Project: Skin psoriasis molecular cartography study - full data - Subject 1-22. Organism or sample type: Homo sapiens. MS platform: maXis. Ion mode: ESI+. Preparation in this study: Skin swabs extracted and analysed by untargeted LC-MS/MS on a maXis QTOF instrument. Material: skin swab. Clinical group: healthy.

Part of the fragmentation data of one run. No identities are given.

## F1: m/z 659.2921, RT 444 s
Ion m/z | Abundance %
95.0875 | 98
160.1182 | 100
207.1441 | 86
217.1934 | 85
269.2153 | 91
401.2162 | 86
473.3573 | 91
591.4210 | 89
625.4625 | 98
656.4762 | 88

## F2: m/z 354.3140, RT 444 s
Ion m/z | Abundance %
102.0518 | 8
117.0722 | 15
121.0670 | 15
131.0902 | 8
155.1837 | 8
161.0964 | 8
313.2976 | 25
331.3061 | 100
332.3067 | 34
349.3150 | 9

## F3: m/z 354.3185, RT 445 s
Ion m/z | Abundance %
95.0164 | 12
117.0777 | 5
131.0837 | 7
313.2924 | 14
314.2950 | 12
331.3027 | 100
332.3087 | 21
333.3106 | 8
349.3079 | 10
354.3179 | 76

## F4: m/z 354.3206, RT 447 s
Ion m/z | Abundance %
85.0991 | 7
99.0640 | 9
111.1173 | 7
117.0726 | 10
226.0984 | 7
313.2891 | 19
331.3016 | 98
332.3036 | 31
333.3089 | 7
354.3168 | 100

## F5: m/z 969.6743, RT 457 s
Ion m/z | Abundance %
132.0746 | 2
133.0841 | 2
139.1489 | 2
277.1467 | 2
443.3266 | 2
505.3238 | 2
965.7054 | 5
966.7101 | 2
967.7281 | 2
969.6708 | 100

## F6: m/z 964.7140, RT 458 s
Ion m/z | Abundance %
89.0596 | 85
133.0838 | 100
177.1218 | 79
221.1411 | 60
313.3074 | 42
395.0869 | 32
523.3542 | 29
947.7018 | 30
961.6416 | 31
962.6140 | 33

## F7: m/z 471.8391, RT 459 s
Ion m/z | Abundance %
81.0763 | 19
89.0618 | 19
117.0865 | 18
166.0906 | 21
177.1095 | 100
300.1512 | 19
377.2324 | 19
421.2472 | 23
464.3120 | 26
469.2238 | 16

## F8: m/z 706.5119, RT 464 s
Ion m/z | Abundance %
133.0820 | 5
157.0792 | 4
184.9620 | 3
189.1150 | 3
364.1808 | 3
371.2271 | 3
702.4558 | 3
703.4993 | 7
704.4706 | 4
706.5170 | 100

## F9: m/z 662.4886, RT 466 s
Ion m/z | Abundance %
109.0648 | 5
133.0831 | 4
162.0534 | 4
172.0365 | 5
333.1701 | 6
359.2193 | 4
461.3482 | 4
617.4346 | 5
644.4058 | 4
662.4921 | 100

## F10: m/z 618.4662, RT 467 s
Ion m/z | Abundance %
191.9566 | 7
221.1443 | 7
267.9438 | 9
287.9574 | 8
289.9390 | 7
393.9627 | 8
415.9641 | 6
478.0255 | 8
558.0236 | 9
618.4659 | 100

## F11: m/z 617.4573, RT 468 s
Ion m/z | Abundance %
90.9769 | 8
139.0699 | 9
175.1378 | 8
287.1607 | 7
393.9782 | 8
413.3819 | 9
428.3456 | 8
615.3950 | 9
615.4803 | 7
617.4502 | 100

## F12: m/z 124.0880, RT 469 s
Ion m/z | Abundance %
123.0607 | 5
123.0938 | 4
123.9725 | 4
124.0361 | 12
124.0858 | 100

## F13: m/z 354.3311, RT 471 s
Ion m/z | Abundance %
99.0604 | 10
117.0689 | 10
131.0864 | 11
149.1010 | 8
217.1920 | 6
331.3021 | 100
332.3017 | 10
333.2997 | 7
349.3177 | 9
350.3123 | 5

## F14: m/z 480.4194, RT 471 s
Ion m/z | Abundance %
89.0624 | 16
193.0862 | 14
195.0676 | 15
239.1555 | 31
249.1819 | 15
370.8132 | 14
453.3275 | 18
463.4016 | 100
464.3961 | 15
480.4213 | 15

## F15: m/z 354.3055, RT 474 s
Ion m/z | Abundance %
95.0143 | 14
147.0815 | 12
195.2101 | 14
313.2883 | 21
314.2884 | 8
317.2854 | 8
331.3026 | 100
332.2996 | 13
333.3062 | 9
349.3154 | 11

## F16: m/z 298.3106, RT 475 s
Ion m/z | Abundance %
169.0344 | 5
237.1189 | 24
240.2356 | 10
255.1160 | 15
261.1282 | 12
282.1657 | 8
296.2782 | 18
298.3071 | 100

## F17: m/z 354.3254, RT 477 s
Ion m/z | Abundance %
100.0613 | 6
101.0424 | 11
101.0667 | 6
103.0639 | 7
113.0847 | 6
117.0776 | 14
131.0909 | 17
331.3003 | 100
332.3033 | 27
333.3046 | 6

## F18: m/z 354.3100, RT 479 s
Ion m/z | Abundance %
99.0606 | 25
253.2916 | 12
313.2955 | 16
314.3042 | 10
331.3036 | 100
332.3034 | 40
333.2959 | 10
334.3071 | 7
349.3128 | 21
350.3079 | 13

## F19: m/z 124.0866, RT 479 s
Ion m/z | Abundance %
107.0577 | 2
124.0868 | 100

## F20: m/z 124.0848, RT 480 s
Ion m/z | Abundance %
123.0543 | 3
123.0930 | 3
124.0372 | 16
124.0869 | 100

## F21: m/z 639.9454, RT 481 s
Ion m/z | Abundance %
133.0852 | 92
177.1093 | 62
221.1401 | 39
311.2971 | 16
377.2154 | 24
421.2399 | 17
631.4280 | 33
631.9313 | 25
637.4622 | 18
639.9473 | 100

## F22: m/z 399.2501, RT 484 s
Ion m/z | Abundance %
225.1771 | 8
231.1740 | 11
247.2379 | 8
252.1909 | 6
259.0929 | 10
296.2920 | 18
329.1681 | 7
365.3178 | 6
383.3170 | 8
399.2452 | 100

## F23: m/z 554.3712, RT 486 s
Ion m/z | Abundance %
89.0591 | 12
133.0854 | 23
177.1117 | 19
377.2151 | 10
417.2389 | 8
543.3837 | 10
543.8882 | 13
551.8995 | 14
552.3998 | 18
554.3729 | 100

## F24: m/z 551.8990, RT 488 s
Ion m/z | Abundance %
89.0617 | 47
117.0875 | 25
133.0826 | 100
177.1115 | 37
221.1358 | 35
377.2182 | 33
417.2346 | 24
543.3836 | 29
543.8864 | 32
551.8937 | 57

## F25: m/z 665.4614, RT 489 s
Ion m/z | Abundance %
117.0937 | 4
193.0851 | 2
217.1482 | 3
228.1275 | 4
243.1179 | 2
409.2291 | 3
505.3387 | 4
643.5671 | 4
663.4572 | 7
665.4529 | 100

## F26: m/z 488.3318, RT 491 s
Ion m/z | Abundance %
127.0687 | 36
133.0833 | 63
233.1138 | 100
419.2259 | 29
477.3324 | 29
477.3641 | 32
477.8400 | 71
481.2628 | 36
485.3516 | 30
488.3285 | 60

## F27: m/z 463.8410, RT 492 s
Ion m/z | Abundance %
125.0579 | 100
133.0821 | 56
137.0529 | 66
183.2023 | 58
192.9466 | 63
193.1232 | 67
209.1203 | 43
277.2186 | 48
316.9543 | 70
420.3751 | 44

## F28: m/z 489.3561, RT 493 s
Ion m/z | Abundance %
161.0930 | 14
212.1322 | 23
233.1162 | 100
236.1317 | 13
237.1647 | 11
238.1510 | 15
251.1222 | 13
378.2029 | 11
487.3776 | 13
489.3507 | 100

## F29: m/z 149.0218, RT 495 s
Ion m/z | Abundance %
121.0302 | 12
149.0235 | 100

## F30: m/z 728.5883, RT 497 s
Ion m/z | Abundance %
89.0566 | 7
133.0887 | 8
177.1165 | 7
209.1356 | 6
221.1392 | 7
233.1752 | 6
447.2826 | 6
711.5634 | 11
712.5537 | 6
728.5947 | 100

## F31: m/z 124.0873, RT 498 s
Ion m/z | Abundance %
123.0899 | 5
124.0374 | 11
124.0865 | 100

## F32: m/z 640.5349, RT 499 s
Ion m/z | Abundance %
89.0588 | 12
133.0823 | 18
175.1332 | 8
213.1101 | 10
233.1792 | 7
385.2196 | 11
436.3174 | 7
623.5024 | 16
624.5312 | 15
640.5441 | 100

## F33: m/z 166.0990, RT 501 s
Ion m/z | Abundance %
124.0875 | 100

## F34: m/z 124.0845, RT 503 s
Ion m/z | Abundance %
123.0932 | 4
124.0355 | 18
124.0865 | 100
124.1304 | 1

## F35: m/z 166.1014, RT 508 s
Ion m/z | Abundance %
80.9472 | 7
85.0395 | 18
124.0864 | 100
125.0784 | 17

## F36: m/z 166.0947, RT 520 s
Ion m/z | Abundance %
124.0871 | 15
125.0882 | 4
149.0682 | 2
152.0172 | 2
166.0979 | 100

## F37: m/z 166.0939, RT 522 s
Ion m/z | Abundance %
107.0567 | 2
124.0878 | 24
125.0775 | 2
125.0962 | 2
148.0841 | 3
166.0977 | 100

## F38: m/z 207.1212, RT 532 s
Ion m/z | Abundance %
124.0861 | 7
124.1095 | 8
147.0482 | 4
150.0706 | 7
165.1128 | 55
165.1823 | 1
166.0955 | 11
207.1250 | 100

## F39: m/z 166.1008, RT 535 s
Ion m/z | Abundance %
83.0595 | 5
95.0489 | 2
124.0310 | 2
124.0886 | 21
125.0694 | 3
148.0937 | 2
150.0532 | 2
150.0766 | 3
151.0060 | 1
166.0979 | 100

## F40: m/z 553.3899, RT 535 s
Ion m/z | Abundance %
157.0819 | 7
226.2213 | 8
263.1917 | 8
299.0732 | 7
313.1802 | 28
314.1855 | 14
342.7676 | 11
384.2128 | 7
550.6437 | 7
553.3910 | 100

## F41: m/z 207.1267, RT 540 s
Ion m/z | Abundance %
126.0776 | 8
147.0560 | 9
148.0833 | 12
165.0907 | 8
165.1125 | 50
166.0956 | 18
166.1895 | 3
167.0992 | 8
207.1240 | 100

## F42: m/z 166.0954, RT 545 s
Ion m/z | Abundance %
80.9477 | 3
124.0859 | 21
125.0652 | 3
166.0966 | 100

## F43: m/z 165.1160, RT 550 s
Ion m/z | Abundance %
107.0564 | 5
109.0743 | 7
124.0857 | 58
125.0711 | 16
148.0884 | 18
149.0920 | 7
165.1130 | 100

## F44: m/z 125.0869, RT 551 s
Ion m/z | Abundance %
108.0679 | 5
125.0846 | 100

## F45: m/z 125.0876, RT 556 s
Ion m/z | Abundance %
124.0360 | 1
124.0863 | 100
125.0427 | 1
125.0843 | 22

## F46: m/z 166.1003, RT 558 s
Ion m/z | Abundance %
124.0896 | 24
125.0725 | 3
149.0887 | 2
151.0119 | 3
166.0966 | 100

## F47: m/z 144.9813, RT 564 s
Ion m/z | Abundance %
87.0183 | 11
98.0740 | 19
103.0464 | 14
103.9574 | 21
104.0426 | 11
121.9667 | 91
131.9579 | 12
144.9836 | 100

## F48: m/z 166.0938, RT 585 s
Ion m/z | Abundance %
108.0044 | 5
109.8453 | 2
124.0855 | 10
125.0821 | 4
149.1105 | 3
166.0963 | 100

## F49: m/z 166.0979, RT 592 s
Ion m/z | Abundance %
124.0852 | 19
125.0695 | 3
125.0875 | 5
125.1401 | 1
166.0972 | 100

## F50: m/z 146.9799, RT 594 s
Ion m/z | Abundance %
87.0173 | 12
104.0411 | 23
105.9531 | 17
122.9588 | 9
123.9644 | 100
124.9667 | 8
126.0352 | 7
132.0681 | 7
146.9799 | 81

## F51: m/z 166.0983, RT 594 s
Ion m/z | Abundance %
83.0612 | 13
124.0843 | 45
125.0700 | 15
166.0987 | 100
